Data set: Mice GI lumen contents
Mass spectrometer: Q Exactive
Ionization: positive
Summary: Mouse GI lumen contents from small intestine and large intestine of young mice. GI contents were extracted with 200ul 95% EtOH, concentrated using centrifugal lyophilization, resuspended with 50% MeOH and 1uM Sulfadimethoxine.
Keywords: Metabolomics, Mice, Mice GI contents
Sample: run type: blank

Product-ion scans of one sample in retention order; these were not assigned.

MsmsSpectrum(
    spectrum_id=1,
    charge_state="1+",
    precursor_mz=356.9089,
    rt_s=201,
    peaks=[(63.978, 33), (90.977, 1000), (103.942, 39), (119.935, 42), (139.179, 35), (159.014, 41), (220.934, 592), (288.922, 229)]
)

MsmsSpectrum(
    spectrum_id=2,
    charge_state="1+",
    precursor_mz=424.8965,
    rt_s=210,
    peaks=[(74.056, 52), (90.977, 1000), (103.904, 60), (111.046, 52), (143.886, 55), (159.999, 57), (186.050, 56), (213.240, 55), (220.934, 683), (288.922, 355)]
)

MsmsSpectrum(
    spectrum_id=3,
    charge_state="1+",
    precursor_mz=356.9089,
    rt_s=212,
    peaks=[(90.977, 1000), (132.907, 38), (193.876, 38), (220.934, 666), (221.886, 41), (221.939, 60), (256.080, 40), (288.922, 200), (332.153, 39), (346.002, 44)]
)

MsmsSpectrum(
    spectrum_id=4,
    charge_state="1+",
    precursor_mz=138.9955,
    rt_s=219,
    peaks=[(56.943, 63), (56.965, 1000), (72.937, 70), (74.097, 231), (97.991, 111), (111.969, 46), (113.964, 227), (116.972, 111), (121.040, 45), (128.951, 97)]
)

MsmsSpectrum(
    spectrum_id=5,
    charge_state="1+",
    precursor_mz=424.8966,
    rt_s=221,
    peaks=[(80.948, 45), (90.977, 1000), (125.873, 44), (199.152, 57), (205.174, 59), (220.934, 573), (220.945, 80), (288.922, 396), (316.301, 45), (379.712, 51)]
)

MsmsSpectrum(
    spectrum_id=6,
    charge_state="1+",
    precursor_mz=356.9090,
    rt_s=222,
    peaks=[(60.965, 28), (82.045, 30), (90.977, 1000), (91.891, 38), (154.018, 37), (165.037, 32), (179.955, 32), (217.776, 37), (220.934, 640), (288.922, 257)]
)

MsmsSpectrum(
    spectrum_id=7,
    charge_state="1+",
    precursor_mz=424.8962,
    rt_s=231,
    peaks=[(76.032, 44), (90.977, 1000), (98.955, 44), (198.824, 48), (220.934, 634), (288.922, 273), (314.283, 45), (319.885, 57), (405.837, 53), (410.017, 52)]
)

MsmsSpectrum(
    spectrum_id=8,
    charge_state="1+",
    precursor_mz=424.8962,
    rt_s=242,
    peaks=[(60.932, 40), (84.963, 49), (90.977, 1000), (109.149, 39), (220.934, 693), (221.937, 52), (288.921, 309), (326.687, 47), (367.424, 55), (402.943, 64)]
)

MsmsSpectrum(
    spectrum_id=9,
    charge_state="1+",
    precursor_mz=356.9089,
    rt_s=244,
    peaks=[(80.948, 45), (90.977, 1000), (114.079, 34), (136.826, 29), (220.934, 553), (250.134, 33), (288.922, 249)]
)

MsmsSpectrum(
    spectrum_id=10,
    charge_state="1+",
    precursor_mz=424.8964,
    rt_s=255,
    peaks=[(73.902, 36), (90.977, 1000), (91.891, 76), (126.154, 45), (220.934, 458), (288.922, 289)]
)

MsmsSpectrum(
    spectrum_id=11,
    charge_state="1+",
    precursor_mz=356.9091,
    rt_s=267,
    peaks=[(90.977, 1000), (91.890, 50), (91.893, 56), (92.975, 46), (163.983, 46), (220.935, 617), (286.826, 51), (288.921, 274), (292.212, 54), (330.323, 49)]
)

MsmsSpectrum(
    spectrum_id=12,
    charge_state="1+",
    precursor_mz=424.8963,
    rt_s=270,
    peaks=[(90.977, 1000), (91.891, 48), (164.200, 49), (194.150, 52), (220.934, 466), (234.808, 51), (278.700, 55), (288.921, 277), (289.687, 47), (328.064, 57)]
)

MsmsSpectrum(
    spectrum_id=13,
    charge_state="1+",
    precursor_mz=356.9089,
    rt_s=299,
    peaks=[(80.948, 58), (88.966, 36), (90.977, 1000), (177.065, 50), (220.934, 744), (221.938, 71), (288.921, 229)]
)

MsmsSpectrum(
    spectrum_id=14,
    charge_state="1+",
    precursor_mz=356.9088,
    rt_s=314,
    peaks=[(90.977, 1000), (128.049, 34), (158.810, 35), (220.934, 496), (221.938, 38), (225.156, 41), (273.990, 37), (281.240, 35), (288.922, 229), (308.787, 40)]
)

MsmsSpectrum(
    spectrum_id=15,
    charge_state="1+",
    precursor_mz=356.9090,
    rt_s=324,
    peaks=[(90.977, 1000), (102.990, 37), (104.087, 35), (166.080, 45), (167.183, 39), (220.934, 533), (238.945, 45), (253.119, 36), (288.921, 221), (292.810, 48)]
)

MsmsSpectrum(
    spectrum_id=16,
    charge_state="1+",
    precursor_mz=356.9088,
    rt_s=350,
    peaks=[(62.027, 48), (90.977, 1000), (115.020, 54), (128.858, 61), (168.919, 74), (208.170, 58), (218.144, 49), (220.934, 562), (288.922, 243), (315.919, 62)]
)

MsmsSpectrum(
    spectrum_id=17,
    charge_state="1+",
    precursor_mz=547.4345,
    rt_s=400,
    peaks=[(63.952, 45), (119.086, 1000), (120.089, 51), (133.065, 103), (235.130, 557), (300.059, 54), (324.362, 53), (406.415, 49), (506.532, 51), (547.434, 50)]
)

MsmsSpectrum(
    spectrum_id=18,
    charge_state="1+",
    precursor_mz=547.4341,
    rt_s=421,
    peaks=[(90.977, 93), (119.086, 94), (158.964, 85), (210.186, 181), (235.130, 1000), (236.134, 177), (371.822, 75), (521.478, 92), (533.961, 83), (547.433, 101)]
)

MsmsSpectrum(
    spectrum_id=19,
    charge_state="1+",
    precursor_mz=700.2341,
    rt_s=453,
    peaks=[(73.047, 1000), (91.057, 822), (167.055, 191), (223.063, 315), (225.043, 282), (281.050, 181), (285.010, 522), (299.061, 470), (355.070, 637), (359.028, 324)]
)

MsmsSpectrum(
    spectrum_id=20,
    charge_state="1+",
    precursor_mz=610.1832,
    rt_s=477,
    peaks=[(73.047, 1000), (91.057, 723), (149.045, 295), (167.055, 249), (221.084, 392), (239.095, 409), (285.009, 602), (299.061, 392), (355.069, 951), (356.070, 262)]
)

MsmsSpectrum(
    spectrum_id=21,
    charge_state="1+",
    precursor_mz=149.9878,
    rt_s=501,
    peaks=[(77.999, 504), (78.999, 167), (87.004, 835), (88.004, 1000), (100.024, 199), (110.009, 240), (111.020, 236), (113.964, 578), (115.964, 242), (128.019, 424)]
)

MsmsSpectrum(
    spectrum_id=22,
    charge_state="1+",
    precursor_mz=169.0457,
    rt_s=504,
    peaks=[(84.960, 525), (85.945, 133), (86.956, 251), (88.953, 400), (100.024, 228), (118.035, 475), (126.972, 229), (128.019, 466), (140.951, 143), (146.030, 1000)]
)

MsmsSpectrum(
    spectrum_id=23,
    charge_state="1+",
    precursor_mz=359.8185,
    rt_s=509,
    peaks=[(105.034, 295), (143.030, 63), (163.075, 1000), (164.079, 87), (232.928, 104), (296.808, 91), (308.808, 290), (314.817, 89), (318.791, 217), (336.803, 76)]
)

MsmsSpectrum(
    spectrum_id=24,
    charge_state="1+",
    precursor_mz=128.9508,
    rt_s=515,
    peaks=[(77.001, 39), (77.999, 534), (84.044, 33), (86.006, 65), (87.004, 1000), (88.952, 15), (96.009, 37), (111.968, 55), (112.967, 22), (113.964, 708)]
)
